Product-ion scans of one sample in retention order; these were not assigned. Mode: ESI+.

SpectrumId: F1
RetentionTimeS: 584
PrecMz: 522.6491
data:
  520.581: 100
  279.121: 71
  166.094: 55
  221.147: 42
  118.095: 39
  379.262: 39
  519.835: 39
  519.307: 38
  227.756: 37
  211.008: 35
  271.318: 35
  318.867: 35
  519.495: 35
  520.325: 35
  156.040: 34
  344.288: 34
  474.176: 34
  113.128: 33
  212.998: 32
  388.847: 32
  476.371: 32
  184.884: 32
  169.046: 31
  172.991: 31
  390.092: 31
  243.064: 30
  158.007: 29
  170.049: 29

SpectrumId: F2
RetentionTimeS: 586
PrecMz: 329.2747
data:
  304.285: 100
  159.117: 72
  327.257: 68
  286.280: 67
  268.276: 59
  276.902: 57
  288.967: 57
  286.310: 53
  227.873: 51
  132.979: 49
  218.271: 49
  263.126: 47
  327.154: 47
  326.350: 44
  327.343: 44
  285.282: 41

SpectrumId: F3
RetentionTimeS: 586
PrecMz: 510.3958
data:
  508.580: 100
  492.546: 12
  270.330: 11
  507.318: 11
  464.932: 9
  133.041: 9
  507.869: 9
  306.893: 9
  283.279: 9
  397.237: 9
  508.187: 9
  242.286: 8
  473.277: 8
  133.091: 8
  226.218: 8
  499.360: 8
  499.879: 8
  372.173: 8
  202.024: 8
  256.299: 8
  371.172: 8
  469.335: 8
  228.059: 7
  374.873: 7
  493.674: 7
  315.114: 7
  336.257: 7
  377.230: 7

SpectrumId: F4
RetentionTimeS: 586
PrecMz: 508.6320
data:
  439.151: 100
  371.164: 71
  363.147: 65
  414.786: 65
  210.115: 64
  311.104: 61
  270.317: 56
  483.165: 56
  166.091: 55
  383.299: 55
  451.799: 54
  256.296: 53
  373.160: 53
  184.878: 50
  266.155: 50
  288.916: 50
  308.883: 50
  404.227: 50
  262.177: 49
  245.159: 48
  145.015: 46
  347.218: 46
  506.399: 46
  506.582: 46
  232.137: 45
  234.151: 45
  257.294: 45
  375.316: 45

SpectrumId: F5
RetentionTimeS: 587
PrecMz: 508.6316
data:
  341.237: 100
  505.418: 83
  249.100: 78
  166.087: 77
  275.166: 77
  276.164: 77
  379.278: 77
  210.116: 72
  474.825: 72
  384.230: 68
  424.300: 67
  459.272: 67
  505.343: 67
  429.150: 65
  368.249: 64
  373.214: 64
  373.705: 64
  420.819: 64
  505.204: 64
  505.381: 64
  506.873: 64
  173.090: 62
  232.130: 62
  463.318: 62
  231.785: 61
  369.215: 61
  489.175: 61
  499.202: 61

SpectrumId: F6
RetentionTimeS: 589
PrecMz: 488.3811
data:
  485.849: 100
  216.918: 97
  188.111: 89
  353.134: 66
  226.949: 64
  486.399: 63
  478.351: 62
  470.391: 60
  187.081: 59
  486.465: 58
  109.026: 55
  206.051: 55
  210.112: 55
  419.314: 54
  202.012: 51
  149.068: 47
  288.919: 47
  315.255: 47
  225.088: 46
  242.933: 46
  234.970: 45
  351.206: 43
  485.792: 43
  219.057: 41
  477.335: 41
  478.844: 41
  160.029: 40
  388.226: 40

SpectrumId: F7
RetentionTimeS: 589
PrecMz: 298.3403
data:
  161.045: 100
  269.937: 98
  252.870: 97
  241.172: 92
  158.964: 88
  279.268: 88
  241.864: 78
  257.239: 78
  252.206: 76
  253.082: 76
  141.860: 73
  214.213: 73
  144.180: 64
  123.974: 63
  184.886: 51

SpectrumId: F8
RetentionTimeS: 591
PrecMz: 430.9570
data:
  226.951: 100
  158.963: 17
  184.889: 11
  429.167: 11
  133.105: 9
  378.321: 8
  429.307: 8
  262.174: 7
  387.157: 7
  393.340: 7
  428.724: 7
  320.286: 7
  428.228: 7
  428.405: 7
  134.969: 6
  193.197: 6
  246.226: 6
  301.244: 6
  163.148: 6
  227.958: 6
  355.243: 6
  181.121: 6
  176.970: 6
  200.863: 6
  375.806: 6
  146.112: 6
  388.855: 6
  428.327: 6

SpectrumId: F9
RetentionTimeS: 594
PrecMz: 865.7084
data:
  320.865: 100
  362.923: 96
  388.858: 87
  226.952: 78
  252.879: 67
  796.796: 66
  456.837: 62
  795.499: 59
  225.118: 56
  778.274: 56
  357.154: 54
  468.917: 53
  304.968: 52
  642.257: 52
  660.849: 51
  720.093: 51
  336.934: 49
  329.245: 48
  437.321: 48
  665.270: 48
  566.881: 47
  494.568: 46
  394.268: 45
  366.922: 44
  467.311: 44
  606.624: 44
  608.242: 44
  247.207: 43

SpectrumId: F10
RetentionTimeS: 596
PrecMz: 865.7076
data:
  226.949: 100
  362.925: 53
  228.005: 50
  437.338: 42
  106.954: 42
  256.966: 42
  430.910: 42
  133.082: 41
  728.761: 41
  158.962: 40
  321.861: 40
  677.463: 40
  270.975: 38
  414.772: 38
  863.648: 38
  294.940: 37
  728.812: 37
  816.859: 37
  685.426: 36
  187.049: 35
  254.868: 35
  382.843: 35
  727.765: 35
  561.871: 35
  442.869: 34
  499.897: 34
  538.804: 34
  566.890: 34

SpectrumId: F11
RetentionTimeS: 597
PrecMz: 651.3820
data:
  559.268: 100
  633.306: 88
  632.633: 79
  560.273: 68
  587.266: 59
  634.305: 54
  284.293: 47
  549.283: 47
  579.301: 37
  550.286: 31
  459.212: 29
  605.264: 28
  422.247: 27
  476.221: 26
  486.217: 26
  635.315: 25
  477.214: 25
  473.244: 25
  485.231: 25
  472.218: 24
  503.246: 24
  648.487: 24
  478.228: 24
  649.448: 24
  266.320: 23
  378.892: 23
  408.225: 23
  444.813: 23

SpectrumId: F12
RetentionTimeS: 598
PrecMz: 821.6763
data:
  449.872: 100
  435.118: 94
  370.245: 90
  191.100: 85
  819.556: 85
  584.193: 79
  175.072: 77
  226.953: 77
  449.298: 77
  194.199: 75
  301.213: 75
  311.928: 75
  653.355: 75
  690.832: 75
  309.894: 73
  438.153: 73
  463.293: 73
  566.879: 71
  573.261: 71
  686.425: 71
  280.896: 69
  375.223: 69
  411.334: 69
  592.824: 69
  533.749: 67
  702.475: 67
  388.865: 60

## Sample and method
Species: Cyanobacteria
MS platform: maXis
Preparation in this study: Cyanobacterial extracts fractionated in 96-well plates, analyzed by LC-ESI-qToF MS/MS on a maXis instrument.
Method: LC-ESI-qToF MS/MS, maXis
Data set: Cyanobacteria
